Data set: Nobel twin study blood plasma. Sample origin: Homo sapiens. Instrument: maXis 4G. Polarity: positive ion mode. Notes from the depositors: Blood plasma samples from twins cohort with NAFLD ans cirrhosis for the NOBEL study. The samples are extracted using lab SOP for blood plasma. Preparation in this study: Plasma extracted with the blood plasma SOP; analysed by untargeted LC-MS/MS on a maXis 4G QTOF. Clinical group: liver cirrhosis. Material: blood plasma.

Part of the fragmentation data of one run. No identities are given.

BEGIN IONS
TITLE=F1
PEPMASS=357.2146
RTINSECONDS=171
250.1540 999
357.2120 767
143.0968 399
216.1234 380
217.1217 150
115.0404 144
202.1074 144
81.0682 135
123.1062 114
145.0462 109
226.1126 97
138.9720 94
126.0516 82
324.2144 82
159.0635 80
84.0754 73
258.9355 73
102.0925 71
124.1198 69
277.9571 69
259.0661 67
291.1893 67
END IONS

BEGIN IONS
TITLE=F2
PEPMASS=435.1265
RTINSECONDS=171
435.1296 999
259.0961 164
417.1140 121
377.0863 87
398.2197 64
165.0213 63
358.7333 61
375.1223 58
303.0862 54
406.0815 52
288.9223 51
323.0435 47
363.1116 46
209.0469 45
256.0195 45
263.1363 45
351.0477 45
379.1133 42
217.0554 40
246.0936 40
402.2118 40
219.0097 39
END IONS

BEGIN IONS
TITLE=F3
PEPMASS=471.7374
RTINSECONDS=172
132.1032 999
86.0958 502
110.0717 247
245.1857 247
165.0765 207
159.0908 172
321.1036 166
198.0445 164
248.1130 156
306.1166 154
293.1767 151
325.1582 151
281.1311 139
324.1518 136
417.2320 134
157.0761 126
171.0777 126
308.0727 116
469.2032 116
345.9861 114
208.0807 111
288.9215 108
END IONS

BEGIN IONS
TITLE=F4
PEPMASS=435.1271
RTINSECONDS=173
259.0963 999
435.1284 914
417.1185 350
260.0961 299
418.1163 97
144.0482 69
259.0593 57
310.0656 56
433.1050 55
372.8045 52
255.1188 51
204.0320 50
214.0128 50
367.1785 49
388.9440 48
123.0812 47
240.0508 47
273.0628 46
341.1129 46
145.1042 44
271.0962 43
153.0265 42
END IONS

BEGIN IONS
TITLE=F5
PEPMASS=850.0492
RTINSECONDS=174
807.9988 999
259.0936 481
435.1198 359
809.0087 246
436.1371 137
473.0756 102
417.1086 95
317.0676 90
757.9408 82
455.1763 78
810.0184 76
612.5582 75
346.0268 70
229.0557 66
807.7111 66
451.0894 63
175.0012 61
480.4542 61
182.9282 60
565.0389 60
272.9058 58
468.0844 57
END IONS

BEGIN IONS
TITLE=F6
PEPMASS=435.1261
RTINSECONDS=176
435.1292 999
259.0914 527
417.1164 256
260.1037 74
355.0859 71
185.0535 66
433.1051 66
165.1046 63
201.0405 63
325.0154 60
303.0399 56
360.1087 56
362.9896 56
135.0011 55
171.0343 53
196.9909 52
220.0385 49
136.9492 48
218.1331 48
191.0874 46
219.0811 46
301.0970 46
END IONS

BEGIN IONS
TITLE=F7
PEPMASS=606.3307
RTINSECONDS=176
606.3306 999
86.0947 231
405.2090 198
159.0956 168
520.3187 166
102.0559 147
289.1477 141
597.3159 141
110.0743 136
165.0485 130
227.1189 130
498.8771 130
469.9239 128
281.1677 125
531.2538 125
244.1455 122
405.7057 122
296.1592 117
475.7249 111
335.0776 109
508.2766 109
155.0814 103
END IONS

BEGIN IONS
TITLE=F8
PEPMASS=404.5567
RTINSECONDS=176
86.0956 999
132.1035 267
159.0923 180
110.0725 82
87.0915 81
380.2560 59
361.0592 55
130.0666 53
181.0651 47
195.1242 46
254.0716 46
382.7046 43
170.0594 39
338.6901 39
187.0976 38
228.0581 38
231.1368 37
283.1686 37
339.9073 37
348.2251 35
200.1022 34
363.2333 34
END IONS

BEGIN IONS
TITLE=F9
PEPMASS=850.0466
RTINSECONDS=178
435.1265 999
807.9999 446
436.1272 366
809.0032 125
850.0358 59
259.0944 55
543.9649 49
675.9764 48
451.0988 47
784.6655 45
697.1659 43
770.3604 41
247.9366 40
437.1268 39
602.1776 37
693.9883 36
673.2168 32
293.0707 32
791.1431 31
253.1980 30
277.9653 30
372.7704 28
END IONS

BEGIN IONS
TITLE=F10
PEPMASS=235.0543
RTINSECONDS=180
235.0535 999
158.0978 980
188.0073 922
98.9768 845
157.0876 711
165.0066 672
218.0330 672
168.9489 653
191.1060 634
192.0569 615
117.0702 576
183.9610 557
131.0724 500
149.0081 500
207.1234 384
159.1214 288
153.0512 211
END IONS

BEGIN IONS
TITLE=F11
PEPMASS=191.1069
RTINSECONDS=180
191.1087 999
145.1002 378
117.0672 314
132.0000 231
78.9982 207
127.0001 204
131.0117 131
163.0733 131
135.0018 110
168.9524 100
174.0524 97
149.9617 94
164.9831 91
124.9929 88
108.9885 64
147.1200 49
END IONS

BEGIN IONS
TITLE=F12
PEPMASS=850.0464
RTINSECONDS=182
807.9959 999
850.0470 177
808.9969 175
810.0054 109
270.9289 81
243.9445 74
227.9214 70
543.9618 69
247.9249 65
300.9012 62
228.9264 57
389.9609 57
236.9547 55
435.1292 55
635.9587 52
144.0657 51
309.1233 49
449.9592 49
721.9916 49
782.1621 49
216.9671 48
301.0695 47
END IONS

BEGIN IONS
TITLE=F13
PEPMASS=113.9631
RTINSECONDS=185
113.9629 999
111.9975 360
97.0667 309
90.9448 206
83.0594 191
END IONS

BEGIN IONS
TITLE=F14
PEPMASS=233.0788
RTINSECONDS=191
233.0806 999
192.9507 135
162.0139 133
129.0201 96
131.0030 94
192.9955 94
226.0470 92
117.0670 79
200.1053 79
195.9715 77
158.0746 71
185.9686 71
220.0905 68
171.0294 64
186.0480 64
211.0117 60
125.9894 56
132.8900 56
202.0508 39
END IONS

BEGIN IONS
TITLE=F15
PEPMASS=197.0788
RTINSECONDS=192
197.0811 999
173.0874 227
134.8687 161
173.9831 161
80.9480 153
90.9032 148
174.0240 148
176.0061 144
175.9734 135
179.1368 135
180.1035 113
128.9655 87
187.2239 48
END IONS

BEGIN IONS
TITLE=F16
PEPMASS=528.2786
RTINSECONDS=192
86.0956 999
132.1018 347
251.1526 259
507.4972 157
453.7308 140
234.1184 130
324.1440 130
526.1947 114
245.1881 111
141.0189 110
528.2752 101
306.1219 100
87.0997 94
462.7311 90
86.0697 87
110.0636 79
166.0593 78
406.6880 77
519.4943 77
99.0420 75
448.7339 75
154.9999 74
END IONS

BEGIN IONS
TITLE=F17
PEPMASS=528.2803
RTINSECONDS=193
86.0960 999
132.1042 689
453.7212 310
251.1499 276
166.0621 222
519.2748 202
520.2796 185
245.1895 171
397.1876 165
453.1990 165
379.9966 145
242.1551 142
87.0983 131
379.0731 131
417.4611 128
388.9348 125
454.1787 125
225.1193 120
467.1458 120
444.7264 114
519.7620 114
430.4585 111
END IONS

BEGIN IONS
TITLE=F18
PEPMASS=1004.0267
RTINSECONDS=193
943.9976 999
944.9993 171
635.9108 120
922.0076 116
212.1012 105
300.8378 96
159.0646 88
448.9295 88
529.8484 88
943.8966 86
800.0899 84
196.0244 79
736.5457 79
861.0010 75
532.9542 73
547.2453 73
894.2211 73
465.4275 71
595.0355 71
698.9905 71
949.9658 71
187.0736 69
END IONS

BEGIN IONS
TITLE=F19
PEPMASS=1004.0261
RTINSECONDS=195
943.9957 999
850.3934 198
145.0984 183
431.0410 183
437.8676 179
672.0024 179
128.8945 160
631.7748 138
884.5034 138
971.7178 138
944.9771 130
368.1955 127
423.9865 127
286.0932 119
946.0082 119
230.1195 112
550.0472 112
280.8796 108
777.5129 104
421.2058 101
601.2720 101
518.9533 97
END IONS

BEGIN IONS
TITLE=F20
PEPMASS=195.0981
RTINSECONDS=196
195.0973 999
181.0892 212
186.9763 190
154.1234 177
107.0890 151
155.1048 138
176.9675 138
138.0646 134
170.9696 130
135.0406 121
110.9095 117
141.0223 108
141.9633 87
END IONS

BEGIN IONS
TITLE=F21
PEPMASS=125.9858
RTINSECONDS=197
84.9598 999
97.1139 47
END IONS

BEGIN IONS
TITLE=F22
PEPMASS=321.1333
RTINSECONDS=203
207.0656 999
321.1357 627
303.1237 350
159.0450 164
177.0546 123
208.0690 112
275.1286 92
285.1154 48
160.0475 44
123.1139 43
319.1458 43
195.0675 40
297.9655 34
233.0778 33
256.0993 28
162.9657 27
165.1626 27
213.8982 27
202.0924 27
289.1846 27
135.1196 25
250.1599 25
END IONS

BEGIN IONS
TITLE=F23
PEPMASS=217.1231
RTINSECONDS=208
157.1016 999
217.1219 605
142.0780 533
158.1061 174
129.0681 144
141.0716 141
130.0724 120
153.0707 111
139.0421 87
189.0478 87
193.0012 85
176.9778 82
133.9648 80
140.0321 78
130.9796 75
182.9302 75
171.9938 66
143.0804 59
199.1382 54
157.2036 40
115.9563 33
END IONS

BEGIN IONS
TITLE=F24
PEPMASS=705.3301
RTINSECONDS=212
483.2052 999
465.1961 386
484.2097 283
297.1012 123
466.1978 119
279.0898 105
261.0798 98
233.0836 78
215.0741 70
251.0952 43
485.2136 43
243.0677 29
447.1854 28
501.2194 28
298.1030 26
173.0292 23
467.2007 21
221.0460 21
262.0822 18
487.2062 18
191.0373 16
247.0609 16
END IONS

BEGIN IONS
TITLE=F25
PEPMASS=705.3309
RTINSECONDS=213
483.2068 999
465.1943 461
484.2087 237
297.1013 117
279.0904 113
261.0794 103
466.1971 89
233.0856 68
485.2104 47
215.0741 43
243.0701 39
251.0938 31
447.1833 29
191.0372 26
501.2096 26
247.0655 23
257.0696 23
467.2033 21
231.0708 17
298.1042 17
213.0603 17
203.0373 16
END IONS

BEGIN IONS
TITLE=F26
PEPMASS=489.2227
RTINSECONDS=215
267.0959 999
309.1260 155
438.0499 129
115.0842 126
400.4585 123
232.1031 121
361.1275 121
181.0799 109
266.9776 109
339.0678 109
221.0391 106
318.1071 106
332.0444 106
389.9775 100
200.9129 98
289.1225 98
158.9725 95
205.0910 95
234.9753 95
374.1392 95
256.8956 92
268.0986 92
END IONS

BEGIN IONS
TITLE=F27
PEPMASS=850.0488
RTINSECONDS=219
808.0024 999
809.0126 244
227.9251 170
543.9755 125
850.0459 124
245.9401 122
675.9791 78
356.9717 72
575.7925 72
275.9704 69
346.2526 62
368.9921 60
449.2432 60
494.3152 60
655.9592 60
231.0080 59
491.1436 57
174.9919 56
278.1504 56
237.9725 53
297.9326 53
209.0994 52
END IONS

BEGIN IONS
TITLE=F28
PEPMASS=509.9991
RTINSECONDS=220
293.0702 999
275.0605 568
311.0800 342
175.0433 231
294.0733 201
193.0533 157
276.0613 94
312.0819 56
259.0956 49
231.0730 47
229.0504 47
257.0487 42
295.0741 36
249.0763 36
211.0612 34
277.0688 31
267.0904 28
265.0738 28
176.0465 26
247.0601 25
194.0580 24
281.0738 22
END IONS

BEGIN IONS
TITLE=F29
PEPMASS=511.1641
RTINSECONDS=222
293.0697 999
511.1669 675
275.0598 546
311.0812 236
175.0429 211
294.0759 157
193.0531 150
276.0634 80
267.0918 43
281.0771 33
229.0527 33
211.0621 32
312.0870 32
309.0429 28
295.0715 28
277.0604 27
231.0670 26
249.0786 26
259.0934 24
265.0722 24
247.0576 21
291.0330 21
END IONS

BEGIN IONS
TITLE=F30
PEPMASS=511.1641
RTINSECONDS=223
293.0692 999
275.0594 618
511.1628 576
311.0804 308
294.0732 302
277.0511 274
193.0541 223
276.0641 206
249.0571 191
175.0452 183
309.0413 151
263.0409 126
281.0742 87
267.1044 63
175.0712 57
297.0641 57
312.0838 49
285.0777 48
292.0381 45
419.2963 45
245.1300 42
221.0785 41
END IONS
